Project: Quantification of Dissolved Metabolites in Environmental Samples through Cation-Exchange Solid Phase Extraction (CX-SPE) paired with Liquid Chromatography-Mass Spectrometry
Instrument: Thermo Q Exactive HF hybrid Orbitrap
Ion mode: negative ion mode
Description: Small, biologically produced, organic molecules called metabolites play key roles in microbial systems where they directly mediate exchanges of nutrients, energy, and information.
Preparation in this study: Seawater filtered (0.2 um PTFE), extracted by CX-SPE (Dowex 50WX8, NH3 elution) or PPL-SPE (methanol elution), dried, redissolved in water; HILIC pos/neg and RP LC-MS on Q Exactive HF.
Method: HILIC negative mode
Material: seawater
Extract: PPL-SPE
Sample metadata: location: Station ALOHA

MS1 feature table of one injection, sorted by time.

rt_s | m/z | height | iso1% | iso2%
122 | 266.849 | 7.3e4 | - | -
122 | 165.019 | 6.3e4 | - | -
122 | 241.218 | 3.8e4 | - | -
123 | 181.087 | 2.7e5 | - | -
123 | 513.330 | 2.2e5 | - | -
123 | 176.899 | 2.1e5 | - | -
123 | 383.193 | 2.1e5 | - | -
123 | 222.890 | 1.5e5 | - | -
123 | 214.145 | 1.4e5 | - | -
123 | 214.935 | 1.1e5 | - | -
123 | 216.933 | 1.0e5 | - | -
123 | 133.065 | 8.0e4 | - | -
123 | 150.049 | 7.7e4 | - | -
123 | 242.068 | 6.3e4 | - | -
123 | 61.998 | 5.9e4 | - | -
124 | 131.071 | 1.9e5 | - | -
124 | 139.051 | 7.5e4 | - | -
124 | 137.096 | 7.2e4 | - | -
124 | 223.061 | 5.4e4 | - | -
124 | 188.057 | 5.2e4 | - | -
125 | 163.040 | 1.2e5 | - | -
125 | 115.029 | 8.1e4 | - | -
125 | 181.991 | 5.1e4 | - | -
126 | 184.991 | 1.9e5 | - | -
126 | 108.045 | 1.2e5 | - | -
126 | 196.025 | 7.7e4 | - | -
126 | 265.148 | 5.2e4 | - | -
126 | 215.010 | 5.1e4 | - | -
126 | 84.044 | 5.0e4 | - | -
127 | 135.044 | 1.4e5 | - | -
127 | 333.926 | 1.2e5 | - | -
127 | 215.129 | 6.4e4 | - | -
127 | 135.062 | 4.5e4 | - | -
128 | 246.944 | 9.5e4 | - | -
128 | 134.864 | 4.4e4 | - | -
129 | 173.045 | 2.1e5 | - | -
129 | 149.024 | 2.0e5 | - | -
129 | 105.055 | 8.3e4 | - | -
129 | 207.066 | 4.6e4 | - | -
130 | 151.092 | 2.2e5 | - | -
130 | 116.934 | 1.9e5 | - | -
130 | 244.946 | 1.3e5 | - | -
130 | 221.103 | 1.2e5 | - | -
130 | 100.960 | 7.6e4 | - | -
130 | 137.024 | 7.1e4 | - | -
130 | 128.034 | 6.7e4 | - | -
130 | 158.072 | 6.4e4 | - | -
131 | 217.108 | 2.7e5 | - | -
131 | 173.082 | 1.8e5 | - | -
131 | 172.097 | 1.2e5 | - | -
132 | 272.873 | 1.7e5 | - | -
132 | 154.087 | 1.4e5 | - | -
132 | 276.868 | 1.2e5 | - | -
132 | 149.000 | 1.2e5 | - | -
132 | 193.098 | 7.2e4 | - | -
132 | 473.284 | 6.0e4 | - | -
133 | 164.951 | 2.6e5 | - | -
133 | 128.974 | 2.4e5 | - | -
133 | 261.136 | 2.1e5 | - | -
133 | 151.039 | 1.8e5 | - | -
133 | 257.140 | 1.7e5 | - | -
133 | 377.125 | 1.6e5 | - | -
133 | 166.948 | 1.6e5 | - | -
133 | 141.091 | 9.7e4 | - | -
133 | 333.099 | 7.3e4 | - | -
133 | 331.105 | 5.3e4 | - | -
134 | 271.083 | 2.7e5 | - | -
134 | 253.109 | 2.7e5 | - | -
134 | 229.108 | 2.7e5 | - | -
134 | 215.056 | 2.7e5 | - | -
134 | 125.060 | 2.6e5 | - | -
134 | 349.130 | 2.6e5 | - | -
134 | 339.146 | 2.6e5 | - | -
134 | 267.088 | 2.6e5 | - | -
134 | 183.066 | 2.5e5 | - | -
134 | 327.110 | 2.4e5 | - | -
134 | 365.161 | 2.4e5 | - | -
134 | 197.082 | 2.4e5 | - | -
134 | 353.161 | 2.3e5 | - | -
134 | 363.146 | 2.3e5 | - | -
134 | 335.114 | 2.1e5 | - | -
134 | 211.061 | 2.0e5 | - | -
134 | 267.124 | 2.0e5 | - | -
134 | 355.141 | 2.0e5 | - | -
134 | 337.166 | 2.0e5 | - | -
134 | 325.094 | 2.0e5 | - | -
134 | 381.120 | 1.9e5 | - | -
134 | 285.183 | 1.9e5 | - | -
134 | 257.067 | 1.9e5 | - | -
134 | 323.151 | 1.8e5 | - | -
134 | 279.124 | 1.8e5 | - | -
134 | 245.103 | 1.7e5 | - | -
134 | 285.135 | 1.7e5 | - | -
134 | 233.103 | 1.7e5 | - | -
134 | 289.120 | 1.7e5 | - | -
134 | 337.094 | 1.6e5 | - | -
134 | 281.140 | 1.6e5 | - | -
134 | 123.044 | 1.6e5 | - | -
134 | 379.177 | 1.5e5 | - | -
134 | 251.093 | 1.5e5 | - | -
134 | 341.161 | 1.4e5 | - | -
134 | 294.099 | 1.4e5 | - | -
134 | 138.055 | 1.4e5 | - | -
134 | 154.050 | 1.4e5 | - | -
134 | 369.120 | 1.4e5 | - | -
134 | 269.067 | 1.4e5 | - | -
134 | 355.104 | 1.4e5 | - | -
134 | 167.071 | 1.4e5 | - | -
134 | 405.156 | 1.4e5 | - | -
134 | 97.065 | 1.4e5 | - | -
134 | 311.078 | 1.3e5 | - | -
134 | 224.093 | 1.3e5 | - | -
134 | 97.028 | 1.3e5 | - | -
134 | 213.040 | 1.3e5 | - | -
134 | 367.177 | 1.3e5 | - | -
134 | 277.120 | 1.3e5 | - | -
134 | 363.110 | 1.2e5 | - | -
134 | 367.104 | 1.2e5 | - | -
134 | 407.135 | 1.2e5 | - | -
134 | 243.124 | 1.2e5 | - | -
134 | 280.083 | 1.2e5 | - | -
134 | 299.078 | 1.2e5 | - | -
134 | 252.088 | 1.2e5 | - | -
134 | 239.056 | 1.1e5 | - | -
134 | 317.125 | 1.1e5 | - | -
134 | 423.167 | 1.1e5 | - | -
134 | 341.089 | 1.1e5 | - | -
134 | 339.121 | 1.1e5 | - | -
134 | 61.017 | 1.1e5 | - | -
134 | 113.060 | 1.0e5 | - | -
134 | 407.172 | 1.0e5 | - | -
134 | 279.088 | 1.0e5 | - | -
134 | 385.152 | 1.0e5 | - | -
134 | 279.099 | 1.0e5 | - | -
134 | 275.114 | 1.0e5 | - | -
134 | 273.135 | 1.0e5 | - | -
134 | 99.044 | 9.8e4 | - | -
134 | 299.151 | 9.8e4 | - | -
134 | 285.063 | 9.8e4 | - | -
134 | 287.078 | 9.7e4 | - | -
134 | 371.136 | 9.7e4 | - | -
134 | 203.056 | 9.6e4 | - | -
134 | 292.120 | 9.5e4 | - | -
134 | 325.166 | 9.4e4 | - | -
134 | 336.110 | 9.3e4 | - | -
134 | 298.094 | 9.3e4 | - | -
134 | 310.130 | 9.1e4 | - | -
134 | 306.099 | 9.1e4 | - | -
134 | 83.049 | 9.0e4 | - | -
134 | 281.067 | 8.8e4 | - | -
134 | 329.089 | 8.6e4 | - | -
134 | 275.105 | 8.5e4 | - | -
134 | 151.076 | 8.5e4 | - | -
134 | 323.078 | 8.2e4 | - | -
134 | 283.156 | 8.1e4 | - | -
134 | 265.073 | 7.9e4 | - | -
134 | 343.104 | 7.9e4 | - | -
134 | 145.086 | 7.7e4 | - | -
134 | 289.094 | 7.5e4 | - | -
134 | 152.071 | 7.4e4 | - | -
134 | 397.188 | 7.3e4 | - | -
134 | 325.141 | 7.3e4 | - | -
134 | 349.094 | 7.2e4 | - | -
134 | 255.052 | 7.1e4 | - | -
134 | 449.183 | 6.8e4 | - | -
134 | 231.124 | 6.7e4 | - | -
134 | 255.100 | 6.7e4 | - | -
134 | 244.084 | 6.3e4 | - | -
134 | 242.104 | 6.3e4 | - | -
134 | 223.073 | 6.2e4 | - | -
134 | 313.130 | 2.7e5 | - | -
134 | 227.056 | 2.7e5 | - | -
134 | 255.124 | 2.7e5 | - | -
134 | 226.109 | 2.6e5 | - | -
134 | 393.156 | 2.6e5 | - | -
134 | 201.113 | 2.6e5 | - | -
134 | 259.083 | 2.6e5 | - | -
134 | 293.115 | 2.5e5 | - | -
134 | 381.157 | 2.5e5 | - | -
134 | 187.097 | 2.4e5 | - | -
134 | 185.045 | 2.3e5 | - | -
134 | 308.115 | 2.3e5 | - | -
134 | 287.114 | 2.3e5 | - | -
134 | 209.045 | 2.3e5 | - | -
134 | 323.126 | 2.3e5 | - | -
134 | 327.146 | 2.2e5 | - | -
134 | 169.050 | 2.2e5 | - | -
134 | 273.099 | 2.1e5 | - | -
134 | 113.023 | 2.1e5 | - | -
134 | 369.157 | 2.1e5 | - | -
134 | 395.172 | 2.1e5 | - | -
134 | 245.067 | 2.0e5 | - | -
134 | 307.131 | 2.0e5 | - | -
134 | 94.029 | 1.9e5 | - | -
134 | 311.151 | 1.9e5 | - | -
134 | 335.126 | 1.9e5 | - | -
134 | 383.136 | 1.9e5 | - | -
134 | 395.135 | 1.9e5 | - | -
134 | 295.130 | 1.8e5 | - | -
134 | 291.136 | 1.8e5 | - | -
134 | 240.088 | 1.8e5 | - | -
134 | 329.125 | 1.7e5 | - | -
134 | 211.098 | 1.7e5 | - | -
134 | 265.109 | 1.7e5 | - | -
134 | 343.141 | 1.7e5 | - | -
134 | 301.130 | 1.7e5 | - | -
134 | 253.072 | 1.7e5 | - | -
134 | 321.099 | 1.7e5 | - | -
134 | 321.110 | 1.7e5 | - | -
134 | 313.094 | 1.7e5 | - | -
134 | 305.115 | 1.6e5 | - | -
134 | 231.088 | 1.6e5 | - | -
134 | 409.151 | 1.6e5 | - | -
134 | 295.083 | 1.6e5 | - | -
134 | 111.044 | 1.5e5 | - | -
134 | 324.109 | 1.5e5 | - | -
134 | 301.094 | 1.5e5 | - | -
134 | 281.115 | 1.5e5 | - | -
134 | 397.151 | 1.5e5 | - | -
134 | 141.055 | 1.5e5 | - | -
134 | 307.095 | 1.5e5 | - | -
134 | 315.110 | 1.4e5 | - | -
134 | 237.077 | 1.4e5 | - | -
134 | 170.082 | 1.4e5 | - | -
134 | 209.082 | 1.4e5 | - | -
134 | 117.055 | 1.4e5 | - | -
134 | 282.099 | 1.4e5 | - | -
134 | 391.140 | 1.4e5 | - | -
134 | 295.094 | 1.4e5 | - | -
134 | 247.119 | 1.4e5 | - | -
134 | 259.119 | 1.4e5 | - | -
134 | 269.140 | 1.3e5 | - | -
134 | 265.120 | 1.3e5 | - | -
134 | 296.115 | 1.3e5 | - | -
134 | 223.098 | 1.3e5 | - | -
134 | 421.151 | 1.3e5 | - | -
134 | 337.105 | 1.3e5 | - | -
134 | 393.120 | 1.3e5 | - | -
134 | 155.034 | 1.3e5 | - | -
134 | 182.046 | 1.3e5 | - | -
134 | 289.130 | 1.3e5 | - | -
134 | 411.167 | 1.3e5 | - | -
134 | 181.050 | 1.3e5 | - | -
134 | 383.172 | 1.3e5 | - | -
134 | 171.029 | 1.3e5 | - | -
134 | 203.093 | 1.2e5 | - | -
134 | 351.121 | 1.2e5 | - | -
134 | 139.039 | 1.2e5 | - | -
134 | 197.045 | 1.2e5 | - | -
134 | 291.100 | 1.2e5 | - | -
134 | 153.055 | 1.2e5 | - | -
134 | 310.094 | 1.2e5 | - | -
134 | 263.104 | 1.2e5 | - | -
134 | 315.146 | 1.2e5 | - | -
134 | 269.115 | 1.2e5 | - | -
134 | 322.094 | 1.1e5 | - | -
134 | 126.055 | 1.1e5 | - | -
134 | 309.146 | 1.1e5 | - | -
134 | 319.131 | 1.1e5 | - | -
134 | 322.130 | 1.1e5 | - | -
134 | 254.104 | 1.1e5 | - | -
134 | 379.104 | 1.1e5 | - | -
134 | 353.089 | 1.1e5 | - | -
134 | 357.120 | 1.0e5 | - | -
134 | 399.167 | 1.0e5 | - | -
134 | 268.083 | 1.0e5 | - | -
134 | 201.040 | 1.0e5 | - | -
134 | 109.029 | 1.0e5 | - | -
134 | 278.104 | 1.0e5 | - | -
134 | 357.157 | 1.0e5 | - | -
134 | 112.039 | 1.0e5 | - | -
134 | 307.083 | 9.9e4 | - | -
134 | 349.142 | 9.8e4 | - | -
134 | 280.120 | 9.7e4 | - | -
134 | 231.051 | 9.7e4 | - | -
134 | 251.104 | 9.7e4 | - | -
134 | 321.146 | 9.7e4 | - | -
134 | 279.135 | 9.7e4 | - | -
134 | 411.131 | 9.6e4 | - | -
134 | 109.065 | 9.6e4 | - | -
134 | 266.104 | 9.4e4 | - | -
134 | 312.110 | 9.2e4 | - | -
134 | 419.172 | 9.1e4 | - | -
134 | 267.099 | 9.1e4 | - | -
134 | 226.072 | 8.9e4 | - | -
134 | 297.110 | 8.8e4 | - | -
134 | 409.188 | 8.8e4 | - | -
134 | 425.147 | 8.7e4 | - | -
134 | 125.024 | 8.6e4 | - | -
134 | 437.182 | 8.6e4 | - | -
134 | 421.188 | 8.6e4 | - | -
134 | 305.104 | 8.5e4 | - | -
134 | 350.125 | 8.4e4 | - | -
134 | 347.126 | 8.4e4 | - | -
134 | 238.072 | 8.3e4 | - | -
134 | 242.067 | 8.2e4 | - | -
134 | 228.089 | 8.2e4 | - | -
134 | 425.183 | 8.1e4 | - | -
134 | 188.093 | 8.1e4 | - | -
134 | 333.110 | 8.0e4 | - | -
134 | 189.040 | 7.9e4 | - | -
134 | 338.125 | 7.8e4 | - | -
134 | 349.105 | 7.8e4 | - | -
134 | 164.035 | 7.7e4 | - | -
134 | 268.120 | 7.7e4 | - | -
134 | 337.141 | 7.7e4 | - | -
134 | 99.008 | 7.7e4 | - | -
134 | 303.109 | 7.4e4 | - | -
134 | 253.120 | 7.4e4 | - | -
134 | 61.027 | 7.0e4 | - | -
134 | 270.099 | 6.8e4 | - | -
134 | 355.177 | 6.7e4 | - | -
134 | 359.136 | 6.4e4 | - | -
135 | 312.171 | 2.3e5 | - | -
135 | 309.110 | 1.4e5 | - | -
135 | 143.034 | 1.4e5 | - | -
135 | 311.126 | 1.0e5 | - | -
135 | 111.008 | 8.9e4 | - | -
135 | 124.039 | 8.4e4 | - | -
135 | 227.104 | 8.1e4 | - | -
135 | 435.166 | 8.1e4 | - | -
136 | 156.066 | 1.0e5 | - | -
137 | 140.071 | 1.0e5 | - | -
138 | 167.053 | 1.4e5 | - | -
138 | 170.101 | 4.6e4 | - | -
140 | 122.035 | 2.5e5 | - | -
140 | 149.046 | 1.2e5 | - | -
140 | 164.046 | 8.4e4 | - | -
140 | 110.043 | 5.8e4 | - | -
140 | 254.889 | 4.7e4 | - | -
140 | 140.046 | 3.9e4 | - | -
141 | 112.998 | 5.8e4 | - | -
142 | 212.132 | 5.6e4 | - | -
142 | 61.010 | 4.9e4 | - | -
144 | 114.935 | 1.9e5 | - | -
144 | 300.837 | 4.7e4 | - | -
145 | 298.839 | 9.7e4 | - | -
145 | 178.054 | 4.6e4 | - | -
145 | 503.208 | 4.1e4 | - | -
147 | 184.109 | 6.6e4 | - | -
147 | 231.124 | 4.3e4 | - | -
147 | 227.451 | 4.3e4 | - | -
148 | 378.146 | 5.4e4 | - | -
148 | 166.014 | 3.9e4 | - | -
149 | 61.017 | 1.7e5 | - | -
149 | 288.058 | 4.5e4 | - | -
149 | 121.059 | 4.4e4 | - | -
149 | 419.187 | 3.8e4 | - | -
151 | 76.003 | 5.3e4 | - | -
152 | 328.156 | 3.9e4 | - | -
152 | 94.996 | 3.8e4 | - | -
152 | 257.240 | 3.8e4 | - | -
153 | 146.965 | 5.4e4 | - | -
154 | 190.917 | 1.1e5 | - | -
154 | 167.053 | 1.1e5 | - | -
154 | 154.998 | 9.3e4 | - | -
154 | 108.995 | 6.9e4 | - | -
154 | 140.046 | 6.6e4 | - | -
154 | 162.959 | 4.9e4 | - | -
155 | 150.030 | 5.4e4 | - | -
155 | 164.065 | 4.3e4 | - | -
155 | 115.050 | 4.2e4 | - | -
155 | 139.062 | 3.8e4 | - | -
156 | 108.019 | 1.4e5 | - | -
156 | 190.073 | 1.3e5 | - | -
156 | 144.969 | 5.8e4 | - | -
157 | 149.046 | 1.8e5 | - | -
157 | 198.078 | 1.8e5 | - | -
157 | 188.919 | 1.0e5 | - | -
157 | 174.078 | 8.7e4 | - | -
157 | 61.027 | 6.5e4 | - | -
157 | 169.052 | 5.9e4 | - | -
157 | 129.018 | 5.9e4 | - | -
157 | 212.017 | 5.9e4 | - | -
157 | 176.057 | 5.9e4 | - | -
157 | 93.020 | 5.3e4 | - | -
158 | 61.017 | 2.0e5 | - | -
158 | 201.089 | 5.5e4 | - | -
159 | 167.053 | 1.3e5 | - | -
159 | 61.010 | 5.2e4 | - | -
159 | 144.975 | 4.3e4 | - | -
159 | 244.084 | 3.8e4 | - | -
159 | 135.044 | 3.7e4 | - | -
160 | 207.088 | 1.4e5 | - | -
160 | 174.840 | 6.3e4 | - | -
160 | 214.835 | 4.3e4 | - | -
160 | 315.110 | 4.2e4 | - | -
161 | 172.842 | 1.2e5 | - | -
161 | 216.833 | 7.5e4 | - | -
161 | 184.007 | 7.5e4 | - | -
161 | 170.844 | 5.2e4 | - | -
161 | 126.986 | 5.0e4 | - | -
162 | 115.003 | 5.2e4 | - | -
162 | 218.831 | 4.8e4 | - | -
162 | 198.954 | 4.7e4 | - | -
162 | 266.818 | 3.7e4 | - | -
163 | 212.134 | 5.7e4 | - | -
163 | 195.067 | 4.4e4 | - | -
163 | 228.070 | 3.8e4 | - | -
164 | 89.013 | 1.7e5 | - | -
